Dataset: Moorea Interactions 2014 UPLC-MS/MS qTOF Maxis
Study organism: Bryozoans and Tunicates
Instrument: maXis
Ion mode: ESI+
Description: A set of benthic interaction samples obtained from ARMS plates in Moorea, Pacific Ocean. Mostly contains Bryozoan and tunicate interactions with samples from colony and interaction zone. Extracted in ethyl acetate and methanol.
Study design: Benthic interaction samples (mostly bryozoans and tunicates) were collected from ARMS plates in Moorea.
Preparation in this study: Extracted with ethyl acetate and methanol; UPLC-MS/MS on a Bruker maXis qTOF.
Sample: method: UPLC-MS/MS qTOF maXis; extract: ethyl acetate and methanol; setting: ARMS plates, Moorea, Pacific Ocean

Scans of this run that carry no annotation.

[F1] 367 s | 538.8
(104.0,489)
(110.3,572)
(123.9,458)
(125.1,489)
(145.0,479)
(146.9,552)
(175.9,468)
(183.5,416)
(183.9,531)
(189.9,552)
(203.0,448)
(257.1,448)
(259.4,448)
(260.4,437)
(262.1,541)
(269.0,468)
(291.4,500)
(331.8,416)
(335.9,416)
(337.0,552)
(338.0,489)
(338.0,728)
(364.0,416)
(376.2,479)
(386.2,437)
(418.0,437)
(444.2,437)
(447.8,593)
(451.1,489)
(468.4,687)
(475.8,458)
(475.9,427)
(479.1,468)
(482.8,999)
(498.6,427)
(507.8,489)

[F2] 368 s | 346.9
(56.3,356)
(122.0,391)
(130.9,382)
(150.8,461)
(154.9,487)
(157.4,478)
(166.4,469)
(174.2,469)
(178.5,469)
(209.0,374)
(220.7,400)
(226.8,452)
(227.9,478)
(228.9,521)
(232.9,435)
(234.9,391)
(240.7,400)
(245.0,452)
(248.9,400)
(251.8,374)
(259.4,408)
(260.7,469)
(260.8,435)
(279.9,365)
(282.4,461)
(289.6,365)
(292.4,391)
(298.1,599)
(298.9,374)
(299.1,400)
(311.9,408)
(328.9,365)
(331.0,365)
(344.9,426)
(346.9,999)
(347.0,608)

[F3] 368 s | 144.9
(49.6,481)
(91.1,217)
(96.1,377)
(96.7,302)
(97.3,500)
(101.9,980)
(103.9,462)
(105.9,396)
(111.9,519)
(115.9,565)
(121.9,999)
(121.9,415)
(123.9,377)
(123.9,773)
(124.6,358)
(133.8,217)
(133.9,481)

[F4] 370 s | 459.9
(80.8,237)
(112.0,339)
(116.0,384)
(122.8,226)
(135.0,231)
(157.9,305)
(166.4,231)
(176.8,999)
(178.8,254)
(214.4,327)
(214.8,310)
(246.9,226)
(266.1,231)
(273.9,226)
(279.7,254)
(287.0,231)
(294.4,305)
(306.0,243)
(306.1,265)
(324.8,248)
(333.6,265)
(342.0,293)
(350.6,248)
(354.8,220)
(355.2,226)
(366.9,231)
(368.1,282)
(380.0,248)
(398.0,226)
(410.0,299)
(416.9,700)
(418.9,339)
(421.0,231)
(441.0,248)
(455.5,248)
(457.0,756)

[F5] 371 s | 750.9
(86.8,73)
(94.8,95)
(135.9,93)
(145.9,99)
(158.3,69)
(167.9,69)
(181.9,101)
(183.9,999)
(184.9,82)
(233.9,76)
(237.0,106)
(246.0,93)
(266.1,71)
(328.8,97)
(352.0,88)
(385.0,76)
(385.9,89)
(391.8,76)
(396.0,84)
(396.0,73)
(396.8,88)
(408.7,89)
(436.8,75)
(460.8,84)
(532.8,84)
(563.1,192)
(564.1,75)
(566.1,76)
(570.9,86)
(579.5,108)
(637.6,88)
(651.1,71)
(697.6,75)
(746.0,76)
(750.9,75)
(751.0,129)

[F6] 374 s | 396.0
(79.7,326)
(82.7,292)
(88.6,347)
(140.9,449)
(154.8,272)
(157.4,353)
(176.0,272)
(176.3,272)
(184.9,299)
(187.0,306)
(199.8,394)
(202.6,320)
(202.8,272)
(210.8,415)
(212.1,292)
(214.8,367)
(220.8,360)
(228.8,353)
(244.4,333)
(244.7,380)
(260.8,333)
(268.9,292)
(270.9,272)
(276.9,347)
(284.8,272)
(329.6,374)
(336.0,999)
(346.6,408)
(348.9,374)
(355.6,272)
(366.7,279)
(368.8,306)
(370.2,333)
(377.6,299)
(378.9,313)
(396.0,517)

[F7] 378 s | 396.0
(95.0,161)
(107.0,178)
(109.0,199)
(112.0,229)
(120.4,203)
(138.4,245)
(142.9,169)
(144.0,224)
(154.8,186)
(154.9,174)
(154.9,224)
(157.4,190)
(177.8,186)
(183.9,186)
(198.4,199)
(204.3,195)
(210.9,165)
(218.9,161)
(228.9,254)
(248.4,241)
(254.7,161)
(264.0,195)
(270.0,207)
(282.0,169)
(296.0,279)
(303.1,169)
(312.9,169)
(324.6,178)
(329.6,220)
(335.9,186)
(336.0,182)
(350.0,245)
(360.9,199)
(364.8,233)
(391.9,165)
(396.0,999)

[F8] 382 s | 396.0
(110.9,300)
(117.0,245)
(118.8,391)
(134.9,342)
(135.0,349)
(136.9,377)
(148.9,245)
(174.9,349)
(180.9,245)
(209.9,265)
(233.0,356)
(240.9,468)
(243.1,265)
(247.4,307)
(249.4,426)
(253.9,321)
(254.4,349)
(260.4,405)
(268.8,272)
(283.0,286)
(294.3,363)
(301.1,314)
(302.9,265)
(310.6,335)
(316.9,286)
(318.9,314)
(333.9,314)
(335.8,342)
(338.9,280)
(350.1,293)
(382.2,251)
(392.8,280)
(392.9,370)
(393.0,259)
(395.9,265)
(396.0,999)

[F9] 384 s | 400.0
(100.0,137)
(102.0,165)
(103.0,131)
(111.0,150)
(122.9,122)
(127.9,162)
(129.8,178)
(144.9,175)
(145.0,134)
(146.0,122)
(148.1,119)
(157.4,156)
(162.8,115)
(166.9,128)
(171.9,162)
(173.0,122)
(183.9,181)
(185.9,178)
(187.7,115)
(207.8,147)
(220.6,131)
(225.8,140)
(234.8,122)
(279.5,153)
(292.8,119)
(328.6,187)
(338.1,999)
(339.1,484)
(340.1,234)
(370.1,172)
(382.0,137)
(396.8,140)
(396.9,122)
(397.0,131)
(400.0,144)
(400.0,493)

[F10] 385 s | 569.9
(67.6,112)
(72.6,147)
(95.0,114)
(104.0,114)
(107.0,107)
(146.9,122)
(173.0,119)
(183.9,999)
(245.9,99)
(252.9,104)
(256.0,119)
(273.4,109)
(279.9,109)
(289.4,112)
(292.9,109)
(295.8,117)
(314.9,109)
(328.3,127)
(339.0,104)
(364.8,104)
(387.9,109)
(414.5,134)
(420.8,99)
(422.9,127)
(430.9,127)
(438.8,124)
(444.6,132)
(444.7,117)
(444.9,109)
(481.2,124)
(485.9,104)
(512.9,162)
(565.9,129)
(566.8,104)
(567.8,101)
(569.9,226)

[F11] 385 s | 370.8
(64.5,382)
(90.4,216)
(92.9,274)
(101.1,280)
(104.0,325)
(130.0,242)
(135.2,223)
(138.0,165)
(138.4,248)
(145.5,293)
(170.8,235)
(198.8,191)
(210.9,204)
(226.9,261)
(241.9,255)
(254.9,210)
(268.1,312)
(274.9,299)
(275.9,223)
(278.0,159)
(284.7,178)
(286.1,127)
(290.4,331)
(296.9,223)
(306.2,127)
(312.1,999)
(315.7,115)
(318.8,191)
(324.0,204)
(326.1,242)
(329.9,286)
(336.6,216)
(338.9,153)
(354.6,159)
(370.9,242)
(371.1,210)

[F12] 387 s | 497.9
(49.3,261)
(50.6,285)
(87.8,354)
(88.4,238)
(98.9,273)
(106.0,279)
(116.6,244)
(125.0,285)
(138.9,261)
(139.6,238)
(139.9,290)
(139.9,279)
(148.4,250)
(154.9,238)
(167.9,296)
(183.9,999)
(204.9,285)
(214.9,256)
(217.4,244)
(235.9,273)
(259.9,267)
(300.8,320)
(313.0,308)
(316.4,238)
(334.8,354)
(340.0,273)
(342.6,290)
(361.8,290)
(380.6,331)
(392.9,250)
(424.1,372)
(438.0,256)
(444.3,290)
(462.8,238)
(475.8,261)
(495.9,267)

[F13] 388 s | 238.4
(49.8,494)
(59.8,432)
(77.7,402)
(81.3,247)
(82.2,546)
(84.9,391)
(94.7,319)
(104.8,381)
(107.0,546)
(111.8,422)
(118.8,793)
(119.0,484)
(123.0,443)
(130.9,309)
(132.0,463)
(136.8,999)
(136.9,402)
(137.0,247)
(152.8,474)
(153.3,350)
(156.8,556)
(170.8,299)
(172.8,371)
(180.8,360)
(182.8,525)
(187.9,247)
(192.0,309)
(192.8,391)
(194.8,607)
(200.8,309)
(207.8,268)
(210.8,422)
(211.8,422)
(212.8,412)
(216.8,350)
(228.8,268)

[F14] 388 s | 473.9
(104.0,345)
(120.9,517)
(130.0,190)
(131.0,195)
(136.0,234)
(136.8,181)
(158.9,221)
(176.8,862)
(182.8,212)
(187.9,208)
(199.8,279)
(222.0,239)
(226.3,225)
(228.8,239)
(235.9,340)
(291.6,190)
(292.9,181)
(302.6,212)
(334.7,256)
(341.9,199)
(348.9,217)
(351.0,203)
(359.2,221)
(362.9,203)
(369.0,190)
(372.9,208)
(390.9,248)
(397.9,239)
(412.9,186)
(422.8,248)
(430.9,999)
(432.9,225)
(433.9,195)
(456.0,203)
(473.8,190)
(474.0,473)

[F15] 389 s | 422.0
(122.3,101)
(157.4,236)
(158.7,97)
(182.0,95)
(183.9,107)
(192.8,92)
(210.3,80)
(210.8,99)
(241.8,82)
(247.2,107)
(263.8,93)
(266.9,90)
(270.9,78)
(272.7,78)
(280.4,93)
(280.9,82)
(295.0,78)
(311.9,88)
(318.1,97)
(319.9,99)
(328.1,78)
(330.9,97)
(331.0,95)
(348.8,95)
(352.9,82)
(356.0,86)
(364.8,78)
(370.6,84)
(376.3,95)
(380.5,90)
(380.8,80)
(419.8,125)
(419.9,101)
(420.1,88)
(422.0,999)
(422.1,84)

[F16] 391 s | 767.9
(45.5,63)
(69.0,81)
(85.4,60)
(85.6,88)
(88.8,57)
(102.1,62)
(116.7,59)
(134.8,59)
(143.0,60)
(156.0,65)
(178.9,72)
(183.9,999)
(184.9,144)
(190.9,55)
(207.8,165)
(278.9,74)
(375.9,62)
(380.0,77)
(382.0,60)
(389.9,56)
(398.9,68)
(422.0,66)
(463.9,65)
(477.9,66)
(503.9,55)
(505.4,84)
(508.9,71)
(544.7,55)
(547.9,62)
(583.6,59)
(586.0,55)
(672.5,55)
(708.9,74)
(713.9,65)
(760.7,56)
(767.9,82)

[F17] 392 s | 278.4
(87.4,272)
(104.0,591)
(105.0,349)
(108.9,272)
(111.4,325)
(116.0,296)
(120.4,355)
(129.4,331)
(130.4,290)
(136.8,585)
(138.4,952)
(140.4,325)
(147.4,290)
(148.6,319)
(148.9,278)
(154.8,301)
(157.4,999)
(180.8,508)
(183.9,703)
(190.9,284)
(192.8,467)
(216.8,278)
(218.8,390)
(219.0,290)
(220.9,296)
(223.9,296)
(223.9,349)
(230.7,355)
(240.8,290)
(241.4,301)
(245.7,308)
(251.8,278)
(254.8,461)
(260.4,609)
(269.4,296)
(272.9,296)

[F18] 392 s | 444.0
(89.0,223)
(120.4,188)
(132.0,392)
(144.7,200)
(151.0,219)
(154.8,200)
(165.4,212)
(170.9,176)
(194.0,184)
(211.9,184)
(220.7,200)
(235.7,235)
(240.4,204)
(244.9,196)
(245.3,204)
(248.8,262)
(253.7,196)
(265.8,200)
(279.8,172)
(280.3,200)
(294.1,200)
(295.4,184)
(295.8,168)
(314.9,188)
(352.8,212)
(382.0,729)
(383.0,270)
(384.0,180)
(388.6,204)
(394.9,223)
(400.8,208)
(401.8,204)
(418.8,215)
(427.8,235)
(444.0,180)
(444.0,999)

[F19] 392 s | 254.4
(45.0,408)
(76.5,933)
(93.9,683)
(93.9,500)
(99.0,828)
(103.2,79)
(105.0,223)
(124.9,381)
(126.9,644)
(131.0,618)
(131.9,237)
(143.0,579)
(149.0,605)
(166.9,408)
(185.4,605)
(193.9,394)
(195.4,486)
(198.8,486)
(210.8,473)
(212.9,486)
(213.8,605)
(214.7,670)
(214.9,394)
(216.7,670)
(218.7,421)
(219.2,237)
(220.9,723)
(228.9,565)
(234.4,631)
(234.7,447)
(236.7,408)
(237.1,250)
(237.5,329)
(252.7,473)
(254.0,999)

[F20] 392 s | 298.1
(68.5,214)
(91.0,245)
(104.0,199)
(105.0,255)
(110.9,245)
(111.4,280)
(123.0,245)
(129.4,235)
(136.8,296)
(138.4,189)
(138.8,224)
(139.0,184)
(143.4,265)
(144.4,250)
(151.8,229)
(152.0,250)
(158.1,250)
(159.0,194)
(162.8,194)
(163.0,194)
(166.8,255)
(172.8,219)
(178.8,224)
(183.8,285)
(186.1,280)
(187.1,204)
(194.7,209)
(212.7,270)
(223.0,250)
(231.8,204)
(235.7,194)
(250.7,229)
(252.8,316)
(253.0,224)
(268.1,204)
(298.1,999)

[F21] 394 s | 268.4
(47.9,463)
(96.0,232)
(97.1,355)
(99.0,680)
(102.8,297)
(111.7,210)
(112.9,311)
(129.4,268)
(136.8,999)
(138.4,348)
(139.1,319)
(141.0,261)
(142.2,261)
(143.0,246)
(147.4,405)
(149.0,268)
(154.8,246)
(157.9,384)
(162.8,355)
(162.8,232)
(164.8,333)
(175.0,246)
(180.8,319)
(183.6,297)
(192.8,637)
(216.9,239)
(228.8,297)
(231.8,246)
(236.7,311)
(239.9,427)
(242.4,275)
(245.2,304)
(246.8,340)
(251.5,311)
(256.9,275)
(262.9,225)

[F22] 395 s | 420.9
(63.1,282)
(102.3,344)
(113.0,331)
(120.9,427)
(129.4,289)
(136.9,310)
(137.9,413)
(138.9,303)
(141.0,310)
(146.9,661)
(148.4,407)
(158.3,365)
(182.9,303)
(183.9,282)
(192.2,393)
(211.8,269)
(220.7,338)
(220.9,999)
(221.0,282)
(221.1,317)
(227.0,317)
(241.0,310)
(246.9,303)
(255.8,331)
(276.6,407)
(280.1,269)
(290.9,379)
(301.1,310)
(320.9,572)
(322.9,324)
(327.0,317)
(355.9,282)
(356.0,358)
(366.5,317)
(418.8,372)
(420.9,579)

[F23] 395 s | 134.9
(53.2,559)
(106.0,999)
(107.9,376)
(120.0,430)
(121.0,988)
(134.8,440)

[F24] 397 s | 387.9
(109.0,263)
(115.0,247)
(134.7,232)
(147.0,206)
(148.9,397)
(159.0,196)
(161.0,206)
(167.0,258)
(182.0,227)
(183.0,201)
(184.8,299)
(202.9,232)
(204.2,196)
(224.2,201)
(228.9,263)
(239.8,196)
(244.8,211)
(244.8,227)
(256.0,999)
(257.0,232)
(266.0,206)
(275.9,221)
(283.0,242)
(297.4,216)
(300.4,268)
(302.9,283)
(324.1,247)
(326.1,201)
(327.1,283)
(332.6,196)
(341.9,211)
(364.6,190)
(364.9,247)
(378.9,309)
(385.0,232)
(385.0,268)

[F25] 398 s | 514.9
(49.3,152)
(98.9,207)
(104.0,281)
(105.0,191)
(135.9,156)
(146.9,242)
(164.0,183)
(176.8,156)
(183.9,168)
(202.9,191)
(204.9,199)
(236.0,180)
(239.9,156)
(241.8,168)
(277.5,230)
(278.8,176)
(279.4,180)
(291.3,219)
(308.1,164)
(325.9,160)
(340.0,234)
(356.1,215)
(372.8,168)
(391.9,156)
(402.9,172)
(417.5,164)
(454.9,203)
(456.9,277)
(458.8,238)
(458.9,917)
(461.9,195)
(468.9,195)
(472.9,187)
(510.8,156)
(514.9,999)
(515.0,230)

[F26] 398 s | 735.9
(57.5,247)
(89.0,277)
(93.0,283)
(104.0,247)
(117.0,313)
(119.0,265)
(131.0,283)
(135.0,271)
(173.0,253)
(183.9,999)
(188.7,301)
(202.0,277)
(211.0,385)
(227.0,331)
(285.0,337)
(290.0,301)
(292.9,313)
(301.9,247)
(331.9,379)
(358.9,933)
(360.0,488)
(361.0,259)
(378.9,271)
(379.8,283)
(389.8,283)
(404.5,253)
(420.9,253)
(422.0,265)
(432.7,307)
(439.9,325)
(451.8,265)
(489.8,397)
(513.1,361)
(529.8,253)
(630.7,301)
(735.8,343)

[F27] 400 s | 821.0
(94.6,105)
(104.0,117)
(152.7,96)
(153.8,81)
(160.5,105)
(181.0,100)
(183.9,999)
(184.9,98)
(201.0,105)
(282.0,108)
(305.9,108)
(339.0,96)
(366.0,91)
(387.9,81)
(387.9,93)
(430.8,86)
(430.9,79)
(456.9,76)
(457.5,74)
(474.9,84)
(488.6,110)
(494.1,127)
(495.8,282)
(512.8,76)
(571.9,81)
(574.7,105)
(644.7,110)
(654.6,93)
(660.8,86)
(679.3,81)
(686.7,96)
(717.1,79)
(757.9,88)
(764.4,115)
(817.9,148)
(821.0,81)

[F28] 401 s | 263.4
(53.1,284)
(69.5,95)
(72.8,213)
(88.3,195)
(107.6,177)
(118.8,834)
(119.5,53)
(121.9,177)
(132.0,213)
(136.8,999)
(144.9,408)
(145.8,213)
(152.0,266)
(154.8,639)
(172.8,231)
(178.9,260)
(192.8,272)
(194.8,319)
(198.8,201)
(210.8,231)
(214.7,272)
(228.8,544)
(230.9,83)
(237.7,201)
(239.7,313)
(241.9,225)
(245.9,183)
(248.9,195)
(255.6,242)
(258.7,242)

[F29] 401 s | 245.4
(51.7,240)
(93.5,220)
(97.8,213)
(103.0,300)
(110.9,240)
(118.8,266)
(119.8,160)
(129.9,240)
(134.9,313)
(136.8,999)
(140.8,306)
(143.0,140)
(154.8,246)
(163.9,226)
(164.8,240)
(172.8,333)
(175.6,326)
(179.8,266)
(182.0,186)
(188.8,300)
(191.8,280)
(191.9,440)
(192.7,346)
(192.8,260)
(197.9,313)
(198.8,146)
(205.0,273)
(209.8,373)
(210.8,306)
(212.8,173)
(214.8,253)
(216.8,186)
(222.9,273)
(228.7,260)
(233.4,126)
(234.8,253)

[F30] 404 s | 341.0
(72.0,248)
(74.8,137)
(95.1,290)
(96.0,384)
(118.8,418)
(123.0,282)
(136.8,273)
(143.9,205)
(152.9,999)
(153.9,256)
(156.8,401)
(174.0,333)
(182.9,384)
(183.9,384)
(184.7,606)
(218.8,444)
(220.9,350)
(228.0,162)
(228.7,384)
(229.0,265)
(230.0,299)
(231.1,205)
(233.9,179)
(247.9,213)
(249.7,282)
(254.7,265)
(263.9,265)
(264.0,273)
(270.2,470)
(294.8,521)
(296.0,256)
(298.1,350)
(319.8,179)
(321.6,384)
(338.1,128)
(341.0,248)

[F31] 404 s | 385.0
(52.3,256)
(134.0,481)
(134.8,250)
(158.8,212)
(162.8,250)
(180.9,556)
(198.3,275)
(238.9,281)
(242.5,250)
(247.8,281)
(252.9,237)
(253.0,231)
(255.5,219)
(259.6,275)
(270.6,231)
(272.9,269)
(277.7,300)
(283.7,293)
(293.4,275)
(296.6,256)
(302.9,343)
(303.9,375)
(310.9,256)
(321.1,337)
(323.7,300)
(324.9,237)
(328.6,300)
(340.8,237)
(340.9,269)
(342.8,231)
(354.6,275)
(369.7,293)
(376.0,244)
(379.3,231)
(382.9,237)
(385.0,999)

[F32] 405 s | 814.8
(50.7,315)
(68.4,195)
(95.7,184)
(104.0,184)
(170.2,195)
(183.9,294)
(195.9,179)
(255.0,242)
(272.0,247)
(291.1,184)
(314.8,221)
(335.5,273)
(369.0,221)
(373.0,252)
(380.0,179)
(384.8,200)
(392.0,184)
(432.6,216)
(454.8,210)
(462.9,205)
(506.7,263)
(514.8,221)
(517.9,442)
(604.9,226)
(629.0,184)
(647.6,184)
(649.7,221)
(681.2,210)
(683.3,237)
(683.6,221)
(705.1,195)
(726.9,216)
(730.8,189)
(734.4,210)
(756.9,189)
(814.8,999)

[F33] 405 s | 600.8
(50.9,63)
(77.7,99)
(97.0,56)
(101.0,59)
(105.0,58)
(109.0,60)
(138.4,63)
(151.0,67)
(154.9,121)
(162.0,74)
(166.8,56)
(172.9,58)
(174.6,59)
(176.9,73)
(183.9,78)
(207.9,58)
(210.6,88)
(265.0,70)
(270.0,60)
(278.9,65)
(302.3,80)
(322.0,63)
(325.9,63)
(341.0,999)
(342.0,220)
(365.4,58)
(377.0,59)
(389.0,69)
(418.6,59)
(420.0,59)
(470.9,75)
(479.2,62)
(480.1,62)
(488.9,66)
(538.1,66)
(542.8,66)

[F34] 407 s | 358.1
(58.1,277)
(95.0,299)
(105.0,365)
(107.0,430)
(114.9,416)
(118.8,335)
(136.8,314)
(145.9,306)
(159.0,248)
(167.9,277)
(171.8,292)
(172.9,423)
(176.6,255)
(192.8,255)
(218.8,284)
(224.7,350)
(224.8,321)
(229.4,467)
(230.7,255)
(235.9,401)
(238.4,241)
(243.7,365)
(276.7,321)
(286.3,306)
(310.1,270)
(310.6,343)
(316.7,262)
(318.6,241)
(324.1,583)
(326.9,284)
(328.7,284)
(334.7,605)
(340.1,510)
(342.9,241)
(354.2,328)
(358.1,999)

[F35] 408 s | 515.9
(95.2,117)
(104.0,146)
(117.0,114)
(132.5,119)
(154.9,134)
(162.8,137)
(177.0,143)
(181.9,125)
(235.9,117)
(280.7,198)
(291.9,151)
(294.9,149)
(328.2,134)
(330.6,128)
(347.9,137)
(356.3,160)
(389.0,122)
(390.5,149)
(390.5,166)
(429.1,154)
(429.7,160)
(434.9,119)
(436.5,128)
(456.9,288)
(457.9,207)
(458.9,999)
(459.0,131)
(469.3,157)
(470.7,128)
(473.8,134)
(479.9,122)
(490.8,125)
(494.9,184)
(512.9,143)
(513.0,140)
(513.9,134)

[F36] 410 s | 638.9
(104.0,70)
(121.0,89)
(123.0,59)
(134.9,51)
(137.0,60)
(183.9,133)
(223.0,64)
(231.0,51)
(240.0,61)
(255.9,90)
(268.4,53)
(270.9,48)
(271.9,55)
(323.4,48)
(355.0,51)
(359.0,57)
(360.9,67)
(364.9,48)
(365.9,51)
(369.3,61)
(405.2,53)
(430.7,69)
(431.8,53)
(437.1,51)
(451.0,59)
(476.6,81)
(480.5,55)
(487.0,55)
(489.9,67)
(515.9,55)
(587.9,52)
(621.9,63)
(634.9,50)
(636.8,78)
(638.8,76)
(638.9,999)

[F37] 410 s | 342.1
(102.0,102)
(103.4,95)
(121.0,107)
(124.9,110)
(125.0,110)
(126.0,97)
(136.8,112)
(137.2,105)
(144.6,92)
(154.0,92)
(156.0,92)
(162.9,122)
(169.9,142)
(170.0,95)
(172.0,90)
(172.9,127)
(174.0,162)
(180.8,97)
(206.7,97)
(214.4,122)
(224.9,122)
(228.0,135)
(230.1,219)
(231.1,132)
(240.9,117)
(252.7,100)
(256.2,110)
(262.9,107)
(272.9,95)
(277.5,100)
(288.8,122)
(324.1,135)
(325.1,110)
(325.9,102)
(340.1,115)
(342.1,999)

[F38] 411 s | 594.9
(109.0,117)
(116.8,138)
(133.0,91)
(179.0,89)
(183.9,81)
(198.3,96)
(198.7,96)
(209.5,91)
(234.9,81)
(239.0,89)
(257.9,87)
(263.9,98)
(267.0,83)
(268.9,81)
(286.9,94)
(292.9,96)
(294.9,81)
(294.9,85)
(300.9,81)
(316.9,81)
(324.9,85)
(325.7,89)
(337.6,98)
(352.0,96)
(400.8,91)
(401.9,115)
(408.9,96)
(416.1,94)
(437.3,96)
(470.9,87)
(508.8,91)
(520.8,145)
(549.8,89)
(591.4,111)
(594.7,121)
(594.9,999)

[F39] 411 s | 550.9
(104.0,84)
(107.7,84)
(115.9,65)
(122.5,84)
(140.8,66)
(154.9,75)
(161.8,75)
(183.9,144)
(185.9,68)
(188.0,76)
(198.8,70)
(206.8,70)
(250.9,68)
(262.9,88)
(279.9,65)
(281.8,94)
(288.8,76)
(297.0,79)
(298.0,68)
(314.8,75)
(324.9,71)
(328.9,66)
(341.0,68)
(378.0,78)
(385.9,66)
(444.0,79)
(461.9,66)
(463.9,68)
(478.8,109)
(521.8,73)
(525.0,86)
(534.8,75)
(547.6,79)
(548.8,107)
(550.8,112)
(550.9,999)

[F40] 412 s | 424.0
(103.0,168)
(104.0,149)
(107.0,180)
(129.4,165)
(139.8,210)
(149.9,184)
(163.0,168)
(164.9,218)
(167.9,214)
(181.0,161)
(183.9,161)
(193.3,157)
(198.8,153)
(198.9,184)
(206.4,176)
(216.0,168)
(222.9,172)
(230.7,153)
(233.7,161)
(238.9,188)
(239.9,210)
(242.8,153)
(251.9,176)
(276.3,149)
(307.0,168)
(308.9,222)
(312.9,153)
(323.0,176)
(339.0,161)
(353.8,153)
(365.4,180)
(366.9,149)
(366.9,199)
(420.9,184)
(424.0,999)
(424.1,203)
